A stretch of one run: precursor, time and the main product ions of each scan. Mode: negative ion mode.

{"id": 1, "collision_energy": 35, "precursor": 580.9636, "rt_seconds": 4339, "x": [281.064, 331.021, 381.122, 269.045, 319.053, 534.051, 484.278, 399.376, 219.063, 441.151, 168.915, 380.031, 465.313, 517.546, 535.464, 537.070, 563.628, 179.123, 487.427, 561.486, 409.707, 531.100, 523.518, 301.359, 477.358, 562.351, 544.114, 518.773], "intensity": [100, 93, 69, 42, 30, 29, 27, 19, 18, 18, 16, 15, 14, 14, 13, 13, 13, 12, 12, 11, 10, 10, 9, 9, 9, 8, 8, 7]}

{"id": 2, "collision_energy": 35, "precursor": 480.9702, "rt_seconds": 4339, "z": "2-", "x": [281.091, 462.602, 331.036, 464.083, 435.619, 444.320, 437.156, 471.273, 393.146, 169.073, 434.153, 422.208, 255.239, 461.140, 420.348, 417.196, 458.589, 386.058, 423.260, 438.328, 282.178, 351.191, 477.076, 208.347, 421.103, 445.455, 419.232, 467.854], "intensity": [100, 93, 89, 82, 80, 48, 44, 42, 38, 35, 34, 34, 34, 31, 29, 28, 26, 22, 21, 21, 20, 19, 17, 15, 14, 13, 12, 12]}

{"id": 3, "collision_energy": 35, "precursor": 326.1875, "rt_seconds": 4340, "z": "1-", "x": [184.001, 182.991, 185.034, 261.266, 282.301, 307.080, 185.925, 308.329, 281.290], "intensity": [100, 82, 29, 12, 6, 6, 5, 5, 4]}

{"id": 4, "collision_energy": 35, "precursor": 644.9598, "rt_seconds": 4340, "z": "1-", "x": [581.083, 608.301], "intensity": [100, 4]}

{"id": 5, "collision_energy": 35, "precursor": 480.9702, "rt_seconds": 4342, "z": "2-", "x": [280.914, 168.984, 331.006, 462.968, 461.062, 437.407, 219.039, 435.295, 436.475, 279.064, 466.299, 423.204, 227.728, 309.257, 445.485, 438.412, 415.054, 367.363, 295.551, 943.987, 447.311, 341.224, 231.207, 421.255, 386.013, 195.213, 350.188, 312.215], "intensity": [100, 67, 66, 62, 33, 31, 30, 26, 22, 13, 13, 10, 10, 9, 9, 9, 9, 9, 9, 9, 8, 7, 7, 6, 6, 6, 5, 5]}

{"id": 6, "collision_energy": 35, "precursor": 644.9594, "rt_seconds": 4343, "x": [581.055, 599.145, 608.209, 626.209], "intensity": [100, 3, 3, 3]}

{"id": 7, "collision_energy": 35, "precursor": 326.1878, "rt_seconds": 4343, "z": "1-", "x": [184.013, 182.917, 185.005, 308.173, 186.108, 309.286, 281.279, 261.323, 282.338], "intensity": [100, 91, 32, 12, 10, 7, 7, 6, 4]}

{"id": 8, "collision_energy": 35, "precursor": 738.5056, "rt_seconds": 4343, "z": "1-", "x": [279.330, 630.875, 458.362, 692.377, 720.381, 633.780, 723.921, 678.304, 718.114, 675.623, 734.116, 492.680, 636.768, 715.992, 637.731, 476.286, 448.017, 550.359, 640.495, 665.666, 721.004, 255.296], "intensity": [100, 18, 15, 13, 13, 12, 8, 8, 8, 7, 6, 6, 6, 5, 5, 5, 4, 4, 3, 3, 3, 3]}

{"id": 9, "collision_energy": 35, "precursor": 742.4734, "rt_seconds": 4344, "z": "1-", "x": [505.386, 506.349, 696.314, 412.182, 277.315, 612.394, 658.291, 723.306, 413.110, 724.368, 610.199, 674.212, 582.634, 725.101, 715.187, 514.477], "intensity": [100, 70, 19, 15, 12, 9, 8, 7, 6, 6, 6, 5, 5, 4, 3, 3]}

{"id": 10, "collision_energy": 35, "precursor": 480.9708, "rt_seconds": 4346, "x": [281.035, 463.221, 434.366, 331.180, 464.304, 445.295, 462.242, 412.858, 365.415, 435.338, 423.730, 168.894, 381.323, 461.234, 384.438, 297.173, 212.889, 195.202, 230.941, 444.259, 300.996, 474.139, 459.536, 436.651, 426.804, 471.758, 286.821, 465.737], "intensity": [100, 99, 62, 43, 35, 26, 24, 23, 23, 19, 18, 18, 15, 14, 13, 12, 12, 11, 11, 11, 11, 11, 10, 10, 9, 9, 7, 7]}

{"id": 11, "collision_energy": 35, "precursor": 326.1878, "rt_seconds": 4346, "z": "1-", "x": [183.992, 183.012, 184.958, 186.084, 197.068, 308.325, 281.215, 261.159, 282.013, 170.149], "intensity": [100, 74, 29, 13, 5, 5, 4, 3, 3, 3]}

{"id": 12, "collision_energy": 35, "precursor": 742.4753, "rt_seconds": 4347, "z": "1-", "x": [505.320, 506.405, 696.061, 278.284, 723.492, 277.173, 673.986, 606.214, 531.370, 412.165, 671.028, 657.769, 699.028, 626.399, 244.967, 696.700, 706.564, 227.232], "intensity": [100, 94, 15, 15, 12, 11, 9, 9, 9, 7, 6, 6, 5, 4, 4, 4, 4, 3]}

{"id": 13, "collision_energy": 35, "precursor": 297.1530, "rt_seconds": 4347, "x": [183.055, 184.042, 253.248, 297.154, 281.092, 279.298, 233.236, 239.289, 255.231, 225.162, 251.246, 230.990, 212.988, 203.208, 170.086, 229.139, 151.161, 276.987, 241.268], "intensity": [100, 76, 60, 42, 40, 30, 22, 16, 10, 9, 8, 7, 7, 6, 5, 5, 5, 4, 3]}

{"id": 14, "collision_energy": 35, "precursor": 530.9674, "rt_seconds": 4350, "x": [331.042, 486.842, 434.265, 366.005, 485.933, 513.152, 281.128, 380.177, 381.046, 512.384, 471.709, 485.287, 451.305, 475.201, 219.128, 487.512, 443.422, 440.117, 432.101, 493.278, 466.554, 384.751, 488.352, 203.023, 358.141, 199.844, 339.098, 202.111], "intensity": [100, 74, 49, 44, 38, 37, 34, 33, 31, 29, 29, 24, 23, 22, 21, 19, 18, 15, 14, 14, 13, 12, 12, 11, 11, 10, 10, 10]}

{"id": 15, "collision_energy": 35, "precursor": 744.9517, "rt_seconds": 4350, "x": [508.362, 680.992, 507.245, 279.299, 278.345, 416.249, 414.411, 685.802], "intensity": [100, 81, 55, 10, 8, 5, 4, 3]}

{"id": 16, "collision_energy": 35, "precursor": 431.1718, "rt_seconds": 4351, "x": [169.078, 413.312, 387.061, 281.042, 385.256, 415.368, 388.316, 368.837, 375.334, 231.026, 412.137, 230.131, 243.259, 184.967, 394.792, 336.399, 181.089, 219.028, 266.949, 170.002, 402.935, 411.103, 138.969, 325.050, 271.338, 414.476, 370.185, 329.274], "intensity": [100, 72, 60, 42, 37, 21, 20, 19, 17, 16, 15, 14, 13, 12, 12, 12, 11, 11, 11, 11, 8, 8, 8, 8, 7, 7, 6, 6]}

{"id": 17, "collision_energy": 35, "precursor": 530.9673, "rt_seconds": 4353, "x": [281.142, 486.165, 434.193, 485.282, 331.192, 513.305, 471.285, 494.856, 435.125, 511.261, 202.960, 487.348, 168.984, 501.456, 339.073, 442.167, 512.136, 202.004, 484.188, 381.047, 232.983, 260.103, 227.169, 463.233, 412.065, 255.008, 269.016, 218.968], "intensity": [100, 93, 65, 48, 45, 41, 39, 38, 37, 36, 35, 34, 31, 30, 26, 25, 24, 24, 22, 21, 17, 16, 16, 14, 14, 14, 13, 13]}

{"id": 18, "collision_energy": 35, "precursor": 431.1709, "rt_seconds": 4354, "x": [168.980, 386.982, 281.063, 413.224, 412.153, 352.126, 395.306, 230.907, 367.289, 283.151, 385.047, 397.459, 279.322, 255.097, 414.657, 182.803, 331.208, 347.045, 393.329, 358.142, 297.093, 323.040, 219.151, 326.299, 259.112, 371.142, 411.058, 351.271], "intensity": [100, 97, 95, 71, 52, 40, 25, 24, 23, 21, 21, 20, 18, 17, 16, 16, 16, 11, 11, 11, 10, 10, 8, 8, 8, 8, 8, 7]}

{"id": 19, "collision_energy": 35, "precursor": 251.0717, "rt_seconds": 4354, "x": [206.919, 233.096, 223.095, 234.950, 192.897, 209.081, 205.238, 222.052, 193.922, 149.010, 172.202, 163.167, 124.939], "intensity": [100, 51, 38, 17, 15, 10, 10, 9, 8, 8, 7, 6, 4]}

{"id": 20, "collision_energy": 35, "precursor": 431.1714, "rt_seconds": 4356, "x": [281.100, 169.159, 413.413, 412.219, 386.432, 397.749, 213.161, 385.155, 371.254, 401.678, 415.335, 387.661, 311.033, 160.038, 185.069, 180.895, 364.783, 313.055, 416.220, 393.165, 317.258, 337.122, 153.181, 389.288, 145.065, 312.096, 410.765, 286.336], "intensity": [100, 70, 68, 62, 44, 33, 27, 25, 24, 23, 20, 18, 18, 17, 17, 16, 15, 14, 14, 13, 13, 12, 12, 11, 11, 10, 10, 9]}

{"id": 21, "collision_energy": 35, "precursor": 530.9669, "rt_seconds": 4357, "x": [281.095, 494.074, 485.523, 486.261, 487.270, 512.287, 501.340, 269.013, 513.494, 483.860, 331.117, 319.197, 434.310, 494.995, 466.960, 477.420, 277.936, 459.505, 381.174, 441.212, 244.095, 367.152, 479.257, 337.321, 176.952, 168.948, 321.737, 282.109], "intensity": [100, 98, 87, 84, 81, 74, 60, 47, 39, 39, 38, 27, 24, 24, 22, 22, 21, 21, 19, 19, 19, 17, 17, 16, 16, 16, 15, 15]}

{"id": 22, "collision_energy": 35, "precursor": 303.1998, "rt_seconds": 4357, "x": [285.210], "intensity": [100]}

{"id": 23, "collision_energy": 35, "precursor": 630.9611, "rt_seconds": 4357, "x": [431.008, 612.810, 281.135, 587.657, 331.044, 567.314, 546.405, 378.160, 551.491, 557.099, 544.267, 541.082, 627.925, 594.523, 342.313, 542.731, 613.605, 586.266, 499.323, 218.846, 562.227, 456.547, 565.203, 370.189, 591.074, 428.259, 315.662, 505.092], "intensity": [100, 93, 51, 51, 45, 41, 38, 36, 31, 31, 29, 29, 28, 27, 26, 25, 24, 20, 20, 19, 18, 18, 17, 16, 15, 13, 13, 10]}

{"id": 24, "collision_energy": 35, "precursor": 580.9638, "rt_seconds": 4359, "x": [281.080, 331.107, 534.080, 381.099, 536.758, 285.297, 169.000, 294.915, 553.511, 485.400, 512.980, 493.020, 319.030, 545.217, 281.955, 478.881, 522.873, 563.719, 430.998, 222.088, 535.322, 447.475, 426.199, 451.267, 449.706, 184.932, 521.211, 335.097], "intensity": [100, 70, 68, 38, 19, 16, 15, 15, 14, 14, 14, 13, 12, 12, 12, 9, 9, 8, 8, 8, 8, 8, 7, 6, 6, 6, 5, 5]}

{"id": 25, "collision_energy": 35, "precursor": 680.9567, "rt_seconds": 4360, "x": [381.059, 637.123, 617.356, 663.323, 251.059, 612.921, 612.107, 532.733, 574.880, 600.610, 281.058, 330.957, 597.477, 620.356, 645.312, 429.258, 236.920, 590.785, 637.961, 264.018, 478.868, 431.085, 491.982, 451.142, 219.262, 584.667, 282.058, 564.839], "intensity": [100, 98, 65, 65, 64, 62, 62, 61, 60, 51, 46, 45, 40, 39, 39, 35, 35, 31, 30, 28, 28, 26, 23, 22, 20, 19, 19, 19]}

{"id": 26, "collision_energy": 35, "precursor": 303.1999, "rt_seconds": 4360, "x": [285.279], "intensity": [100]}

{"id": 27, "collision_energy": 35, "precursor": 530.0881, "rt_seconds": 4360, "x": [485.899, 494.383, 483.914, 281.173, 511.482, 331.323, 201.912, 365.913, 310.358, 269.062, 465.169, 471.521, 357.393, 429.155, 434.142, 441.711, 281.923, 402.319, 439.973, 509.968, 380.982, 320.140, 433.160, 169.077, 513.482, 512.288, 380.198, 229.179], "intensity": [100, 65, 39, 38, 36, 28, 28, 24, 17, 14, 13, 13, 13, 13, 12, 11, 11, 9, 9, 8, 8, 8, 8, 8, 8, 7, 7, 7]}

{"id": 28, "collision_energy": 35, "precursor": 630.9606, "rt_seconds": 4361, "x": [612.872, 571.207, 381.112, 594.636, 591.041, 571.981, 219.063, 595.524, 456.125, 459.114, 369.067, 393.186, 622.154, 281.043, 331.086, 431.374, 281.974, 334.987, 584.250, 585.429, 444.506, 533.376, 319.214, 525.354, 587.132, 558.404, 557.081, 559.128], "intensity": [100, 54, 46, 39, 37, 36, 29, 29, 28, 28, 25, 22, 21, 19, 19, 19, 19, 18, 16, 16, 15, 14, 12, 12, 12, 11, 11, 11]}

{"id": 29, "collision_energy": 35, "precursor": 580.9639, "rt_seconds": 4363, "x": [281.086, 331.152, 534.250, 381.062, 563.199, 561.106, 447.464, 535.299, 522.994, 318.893, 282.042, 373.306, 269.059, 538.214, 367.175, 456.280, 545.886, 304.982, 338.312, 406.296, 459.307, 277.347, 547.865, 492.404, 523.969, 539.081, 493.195, 219.134], "intensity": [100, 64, 37, 32, 30, 16, 16, 15, 15, 13, 13, 13, 13, 11, 8, 8, 7, 7, 6, 6, 6, 6, 6, 6, 6, 5, 5, 5]}

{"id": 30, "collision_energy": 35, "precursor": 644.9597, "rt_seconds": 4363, "x": [580.998, 626.429, 607.789], "intensity": [100, 4, 3]}

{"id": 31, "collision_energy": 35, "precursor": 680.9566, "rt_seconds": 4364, "x": [645.232, 431.022, 381.104, 530.877, 635.169, 331.115, 617.192, 636.679, 662.324, 612.443, 602.713, 546.943, 319.040, 535.123, 227.053, 499.182, 604.185, 621.368, 419.004, 275.200, 487.663, 218.785, 672.613, 453.195, 633.973, 282.101, 463.689, 495.819], "intensity": [100, 94, 91, 76, 65, 65, 60, 57, 56, 48, 46, 43, 36, 35, 35, 34, 33, 31, 30, 28, 27, 26, 25, 25, 25, 25, 25, 24]}

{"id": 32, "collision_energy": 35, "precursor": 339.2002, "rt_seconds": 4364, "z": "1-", "x": [183.009, 321.247, 295.265, 197.001, 275.193, 323.327, 277.017, 183.902, 170.047, 259.277, 271.032, 294.319, 279.227, 227.287, 224.065, 175.128, 252.980, 319.106, 322.161, 293.118, 297.014, 239.265, 225.218, 199.054, 263.079, 156.055, 311.334, 173.179], "intensity": [100, 98, 57, 42, 26, 22, 12, 10, 10, 9, 8, 8, 7, 7, 6, 6, 6, 5, 5, 5, 5, 4, 4, 4, 4, 4, 4, 3]}

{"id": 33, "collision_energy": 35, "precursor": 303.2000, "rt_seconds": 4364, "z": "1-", "x": [285.184], "intensity": [100]}

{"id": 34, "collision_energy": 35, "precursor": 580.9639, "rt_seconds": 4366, "x": [331.093, 534.290, 381.208, 281.038, 535.112, 563.126, 268.983, 319.122, 517.564, 559.116, 340.876, 537.171, 431.027, 511.365, 520.958, 543.793, 484.017, 222.063, 219.192, 217.884, 390.260, 542.741, 536.511, 411.193, 515.110, 259.218, 282.029, 482.473], "intensity": [100, 50, 50, 41, 28, 25, 23, 20, 15, 14, 11, 11, 11, 10, 10, 9, 8, 7, 6, 6, 5, 5, 5, 5, 5, 5, 4, 4]}

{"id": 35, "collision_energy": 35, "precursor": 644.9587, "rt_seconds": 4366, "x": [580.960, 608.470, 625.161], "intensity": [100, 4, 3]}

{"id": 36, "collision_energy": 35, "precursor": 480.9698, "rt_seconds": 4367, "x": [281.134, 463.216, 451.399, 331.147, 444.159, 317.012, 330.336, 168.877, 436.747, 437.999, 461.321, 435.047, 254.911, 398.289, 442.528, 198.137, 231.097, 453.166, 179.980, 464.246, 468.389, 332.037, 421.851, 381.301, 245.016, 294.854, 254.022, 363.451], "intensity": [100, 46, 46, 44, 37, 34, 32, 31, 22, 22, 22, 21, 17, 16, 16, 15, 15, 14, 14, 12, 11, 11, 11, 10, 10, 10, 9, 9]}

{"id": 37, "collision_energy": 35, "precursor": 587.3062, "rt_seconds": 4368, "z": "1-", "x": [417.198, 431.347, 569.145, 541.351, 476.234, 512.891, 543.096, 529.351, 450.122, 527.203, 519.700, 187.137, 246.942, 173.044, 567.002], "intensity": [100, 46, 20, 9, 5, 5, 4, 4, 4, 4, 4, 4, 3, 3, 3]}

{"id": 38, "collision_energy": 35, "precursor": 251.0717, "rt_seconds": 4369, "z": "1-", "x": [207.078, 223.136, 234.888, 233.260, 194.042, 209.173, 146.067, 188.206, 205.207, 222.149, 80.971, 139.007, 178.137, 149.090, 110.845, 187.023, 214.852], "intensity": [100, 78, 51, 38, 29, 21, 15, 14, 10, 10, 6, 5, 5, 4, 4, 4, 4]}

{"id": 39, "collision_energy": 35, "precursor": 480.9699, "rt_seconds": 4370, "x": [280.968, 462.852, 331.057, 420.332, 401.267, 445.361, 453.520, 461.266, 272.982, 436.736, 435.254, 465.840, 412.942, 463.712, 393.145, 231.138, 166.932, 289.132, 256.247, 419.278, 219.051, 332.096, 281.918, 405.454, 241.276, 168.916, 412.076, 450.287], "intensity": [100, 32, 22, 20, 17, 15, 14, 14, 14, 13, 13, 12, 10, 10, 9, 9, 8, 8, 7, 7, 7, 7, 6, 6, 6, 6, 6, 6]}

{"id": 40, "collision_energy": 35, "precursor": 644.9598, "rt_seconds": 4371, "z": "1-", "x": [581.030, 600.845, 608.468], "intensity": [100, 6, 3]}

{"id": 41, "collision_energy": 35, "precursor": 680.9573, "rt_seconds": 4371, "x": [431.087, 331.199, 281.077, 512.883, 279.201, 637.682, 592.910, 585.161, 280.141, 635.431, 642.631, 663.496, 648.398, 651.089, 506.274, 323.001, 441.225, 423.080, 624.191, 445.312, 634.261, 627.493, 662.561, 606.496, 645.479, 481.153, 568.405, 537.636], "intensity": [100, 96, 78, 73, 70, 70, 67, 67, 55, 51, 49, 44, 43, 42, 40, 36, 36, 36, 35, 34, 32, 29, 25, 23, 23, 22, 22, 22]}

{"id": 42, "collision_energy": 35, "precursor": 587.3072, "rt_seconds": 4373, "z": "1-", "x": [417.321, 431.325, 569.344, 187.202, 261.177, 247.175, 541.040, 551.211], "intensity": [100, 42, 23, 11, 5, 5, 4, 4]}

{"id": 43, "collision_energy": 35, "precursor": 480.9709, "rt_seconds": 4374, "x": [281.162, 463.398, 331.114, 462.144, 435.174, 464.429, 445.136, 169.034, 272.934, 437.051, 311.292, 442.118, 332.084, 219.117, 346.987, 466.263, 406.453, 408.967, 431.513, 230.988, 413.433, 209.125, 243.119, 407.401, 461.159, 421.282, 353.265, 241.117], "intensity": [100, 61, 48, 42, 37, 35, 33, 32, 24, 21, 21, 19, 18, 18, 17, 16, 16, 16, 14, 13, 13, 13, 12, 12, 11, 11, 11, 11]}

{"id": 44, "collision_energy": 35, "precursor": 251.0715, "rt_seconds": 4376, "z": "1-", "x": [223.118, 208.078, 222.255, 207.135, 224.192, 209.103, 180.139, 210.178, 181.068, 148.997, 104.978, 237.166], "intensity": [100, 79, 78, 72, 42, 22, 13, 10, 10, 7, 5, 5]}

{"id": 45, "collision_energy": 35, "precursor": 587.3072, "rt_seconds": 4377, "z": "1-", "x": [418.321, 417.257, 432.321, 481.054, 431.318, 570.375, 261.254, 187.184, 530.036, 541.700, 172.989, 331.241, 544.483, 571.536, 498.406, 404.219, 229.268, 341.327, 514.202, 555.914, 484.086, 374.315, 399.780], "intensity": [100, 88, 38, 38, 29, 16, 12, 11, 11, 10, 6, 6, 6, 6, 5, 5, 5, 5, 4, 4, 4, 3, 3]}

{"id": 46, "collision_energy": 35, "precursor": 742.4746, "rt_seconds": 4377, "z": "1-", "x": [505.272, 506.271, 277.285, 696.354, 278.132, 606.073, 706.359, 698.148, 490.383, 723.959, 638.124, 722.877, 722.117, 677.924, 473.405], "intensity": [100, 85, 11, 9, 7, 6, 6, 6, 4, 4, 4, 4, 3, 3, 3]}

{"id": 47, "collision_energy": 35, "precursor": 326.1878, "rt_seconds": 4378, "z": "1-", "x": [184.056, 182.912, 185.058, 282.295, 308.210, 307.343, 186.105, 281.270, 261.126, 169.979, 305.165, 309.219, 283.135], "intensity": [100, 72, 37, 15, 14, 12, 10, 9, 7, 5, 3, 3, 3]}

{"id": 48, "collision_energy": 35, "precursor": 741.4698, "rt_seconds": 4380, "x": [505.353, 277.194, 413.155], "intensity": [100, 14, 3]}

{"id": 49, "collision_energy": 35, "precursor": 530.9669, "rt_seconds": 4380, "x": [281.060, 486.362, 331.131, 512.297, 202.011, 449.147, 487.398, 485.020, 381.984, 399.481, 381.172, 268.995, 434.061, 492.245, 368.022, 495.113, 475.414, 417.063, 367.208, 282.987, 516.038, 293.162, 464.810, 503.307, 456.924, 327.729, 347.152, 277.300], "intensity": [100, 92, 90, 44, 32, 29, 28, 25, 24, 21, 20, 19, 19, 18, 15, 15, 14, 14, 14, 14, 12, 12, 11, 11, 10, 10, 10, 10]}

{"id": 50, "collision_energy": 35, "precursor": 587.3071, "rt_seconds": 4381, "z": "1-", "x": [418.408, 481.003, 417.430, 432.333, 431.314, 541.768, 570.262, 188.228, 569.606, 519.870, 262.097, 543.103, 248.090, 552.096, 562.037, 525.125, 522.213, 414.128, 187.178, 530.250, 406.029, 553.542, 567.975, 280.986, 474.380, 513.936, 515.371, 479.314], "intensity": [100, 86, 86, 82, 70, 63, 54, 23, 23, 19, 15, 13, 12, 12, 12, 12, 12, 11, 11, 10, 9, 8, 8, 7, 7, 7, 6, 6]}

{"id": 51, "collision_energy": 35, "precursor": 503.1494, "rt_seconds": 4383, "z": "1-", "x": [485.328, 457.233, 411.282, 459.522, 458.904, 251.163, 443.156, 467.195, 486.100, 329.407, 462.084, 444.293, 435.361, 281.699, 344.318, 462.922, 437.077, 157.924, 319.225, 257.301, 371.095, 205.072, 335.896, 296.943, 487.299, 483.854, 232.897, 403.118], "intensity": [100, 98, 70, 66, 62, 61, 51, 41, 27, 25, 25, 24, 24, 23, 20, 18, 15, 14, 13, 13, 11, 10, 10, 8, 8, 7, 7, 6]}

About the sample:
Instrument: LTQ-FT (Thermo Fisher Scientific)
Sample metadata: blank injection
Project: LC-MS analysis of parsley
